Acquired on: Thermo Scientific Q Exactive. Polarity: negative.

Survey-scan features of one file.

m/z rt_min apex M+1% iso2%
607.473 2.27 5.7e6 50 -
611.505 2.27 4.0e6 52 -
283.083 2.27 3.2e6 - -
303.233 2.28 4.8e8 21 2
587.505 2.28 1.1e7 40 12
297.280 2.28 1.1e7 23 -
305.249 2.29 3.3e7 20 -
567.536 2.29 1.9e7 - -
307.264 2.29 1.8e7 23 -
344.289 2.29 3.3e6 - -
585.489 2.29 2.8e6 46 -
156.996 2.29 1.9e6 - -
301.217 2.30 2.1e7 22 -
283.264 2.30 1.1e9 20 2
281.249 2.30 2.3e8 20 -
248.024 2.30 6.0e7 8 4
110.976 2.30 1.5e7 - -
343.285 2.30 1.4e7 - -
339.290 2.30 1.3e7 22 -
568.539 2.30 7.8e6 23 -
565.521 2.30 7.7e6 40 -
287.611 2.30 4.3e6 - -
353.306 2.30 2.7e6 - -
295.264 2.30 2.6e6 25 -
583.473 2.31 2.4e6 44 -
271.192 2.32 9.3e6 17 -
563.505 2.32 8.8e6 41 -
303.403 2.32 2.6e6 25 -
357.228 2.32 2.0e6 - -
539.504 2.32 1.7e7 - -
559.473 2.32 3.5e6 38 -
156.963 2.32 2.1e6 - -
269.249 2.33 1.9e7 17 -
341.270 2.33 5.5e6 23 -
535.473 2.33 4.8e6 33 -
425.327 2.33 3.8e6 - -
241.072 2.33 3.6e6 13 -
367.285 2.33 3.4e6 28 -
267.233 2.33 2.6e6 18 -
187.134 2.33 1.9e6 - -
279.233 2.33 2.8e8 19 -
277.217 2.33 6.1e6 21 -
288.620 2.33 5.5e6 - -
379.252 2.33 2.7e6 - -
561.490 2.33 2.3e6 51 -
255.233 2.34 6.6e8 18 1
511.473 2.34 6.8e6 33 6
540.508 2.34 6.5e6 - -
537.489 2.34 4.0e6 37 -
447.134 2.34 3.1e6 25 -
315.254 2.34 1.0e7 21 -
285.207 2.34 5.0e6 17 -
253.218 2.35 1.0e7 - -
241.218 2.35 6.6e6 16 -
283.109 2.35 6.0e6 20 -
339.254 2.35 4.1e6 22 -
227.202 2.35 7.8e6 16 -
311.259 2.35 5.9e6 23 -
231.087 2.35 2.3e6 - -
285.098 2.35 1.9e6 - -
283.450 2.35 1.7e6 22 -
325.239 2.36 5.8e6 - -
343.228 2.36 2.5e6 27 -
297.244 2.37 3.7e7 20 2
213.186 2.37 3.9e6 - -
293.176 2.37 3.0e6 25 -
353.270 2.37 2.8e6 23 -
383.280 2.37 5.5e6 22 -
299.201 2.37 2.6e6 - -
243.087 2.38 2.5e6 - -
296.617 2.38 3.0e6 28 -
255.107 2.38 2.2e6 - -
695.312 2.39 7.0e6 41 -
173.118 2.39 3.4e6 - -
129.056 2.39 5.2e6 7 -
199.170 2.40 7.5e6 15 -
244.138 2.40 2.6e6 - -
367.249 2.40 2.0e6 - -
327.219 2.40 1.8e6 - -
273.098 2.40 6.0e6 - -
269.212 2.41 1.6e7 17 -
299.259 2.43 6.6e6 - -
257.140 2.43 4.1e6 - -
275.114 2.43 2.9e6 13 -
259.082 2.43 2.1e6 13 -
289.130 2.43 8.2e6 13 -
461.250 2.43 2.6e6 56 -
315.182 2.43 2.1e6 - -
355.249 2.43 2.0e6 25 -
165.041 2.44 1.0e7 5 -
185.155 2.44 2.3e6 15 -
255.197 2.44 4.3e7 16 1
229.145 2.44 1.2e7 13 -
385.296 2.44 1.8e6 - -
119.035 2.45 5.4e6 - -
205.160 2.45 4.0e6 17 -
297.207 2.45 3.8e6 18 -
243.160 2.45 5.6e6 14 -
283.192 2.46 8.7e6 18 -
311.223 2.46 4.4e6 19 -
313.079 2.46 1.1e7 - -
341.234 2.46 7.2e6 21 -
78.919 2.46 3.1e6 - -
281.176 2.46 2.0e6 21 -
314.078 2.46 2.0e6 - -
171.139 2.47 6.1e6 12 -
80.917 2.47 9.4e6 - -
273.135 2.48 1.1e7 15 -
253.145 2.48 5.2e6 15 -
241.181 2.48 4.0e6 22 -
271.228 2.48 3.7e6 21 -
211.134 2.48 3.6e6 - -
325.202 2.48 2.6e6 22 -
445.353 2.49 3.7e6 - -
641.573 2.49 1.9e6 46 -
369.301 2.49 3.2e6 - -
157.123 2.50 5.9e6 9 -
389.532 2.50 4.1e6 23 -
435.269 2.50 2.7e6 - -
110.976 2.51 3.1e6 - -
248.024 2.51 1.0e7 - -
413.291 2.51 3.7e6 23 -
257.212 2.51 1.9e6 - -
417.322 2.52 5.6e8 26 4
239.060 2.52 1.4e7 - -
437.227 2.52 1.3e7 22 96
434.266 2.52 1.3e7 - -
374.245 2.52 7.6e6 20 -
246.992 2.52 5.8e6 - -
417.051 2.52 4.6e6 24 -
223.028 2.52 4.2e6 - -
371.244 2.52 3.9e6 35 -
80.917 2.52 3.6e7 - -
420.297 2.52 6.3e6 - -
399.239 2.52 2.2e6 - -
78.919 2.53 3.0e7 - -
389.047 2.53 8.8e6 23 -
555.273 2.53 8.1e6 30 7
512.269 2.53 8.0e6 36 -
403.306 2.53 7.5e6 21 -
509.288 2.53 2.1e6 47 -
240.059 2.53 2.1e6 - -
507.273 2.53 2.6e7 29 -
393.278 2.53 1.8e7 22 34
227.165 2.53 1.0e7 15 -
202.091 2.53 4.3e6 - -
313.202 2.53 2.7e6 25 -
116.929 2.53 2.1e6 - -
248.998 2.54 4.0e6 15 -
417.593 2.54 3.7e6 27 -
389.582 2.54 3.2e6 - -
613.542 2.54 2.6e6 - -
329.270 2.54 2.1e6 - -
376.280 2.54 1.9e6 - -
409.196 2.55 8.8e6 24 99
299.114 2.55 5.0e6 18 -
483.273 2.55 3.9e6 25 27
297.098 2.55 2.2e6 - -
389.291 2.55 1.3e9 24 3
365.247 2.55 1.9e7 20 30
389.534 2.55 1.1e7 24 -
392.266 2.55 4.4e6 - -
397.186 2.55 2.4e6 35 -
381.193 2.55 2.1e6 - -
173.045 2.56 8.8e6 10 -
375.276 2.56 7.5e6 - -
341.197 2.56 2.3e6 - -
459.224 2.56 1.9e6 - -
269.176 2.57 2.7e6 - -
417.048 2.57 2.4e6 28 -
299.187 2.57 8.7e6 18 -
166.051 2.57 6.3e6 - -
357.265 2.57 2.3e6 21 -
167.035 2.57 1.9e6 - -
362.263 2.58 7.3e6 12 -
283.119 2.58 5.4e6 18 -
543.427 2.58 3.3e6 37 -
369.193 2.58 2.1e6 - -
287.187 2.58 1.9e6 - -
461.239 2.58 1.8e6 - -
389.044 2.58 8.5e6 23 -
431.301 2.58 6.1e6 24 -
255.160 2.58 3.6e6 - -
399.203 2.58 3.0e6 - -
213.150 2.59 3.3e7 14 -
375.167 2.59 7.5e6 - -
329.198 2.59 4.5e6 20 -
343.177 2.59 3.6e6 20 -
343.249 2.59 2.3e6 27 -
459.260 2.59 1.8e6 - -
361.260 2.59 3.5e7 - -
473.218 2.59 1.9e7 28 -
241.145 2.59 5.9e6 - -
429.213 2.59 2.8e6 - -
403.198 2.59 2.4e6 - -
401.182 2.59 2.2e6 - -
385.223 2.59 2.2e6 - -
413.219 2.59 2.1e6 - -
359.172 2.60 1.0e7 20 -
415.198 2.60 4.2e6 25 -
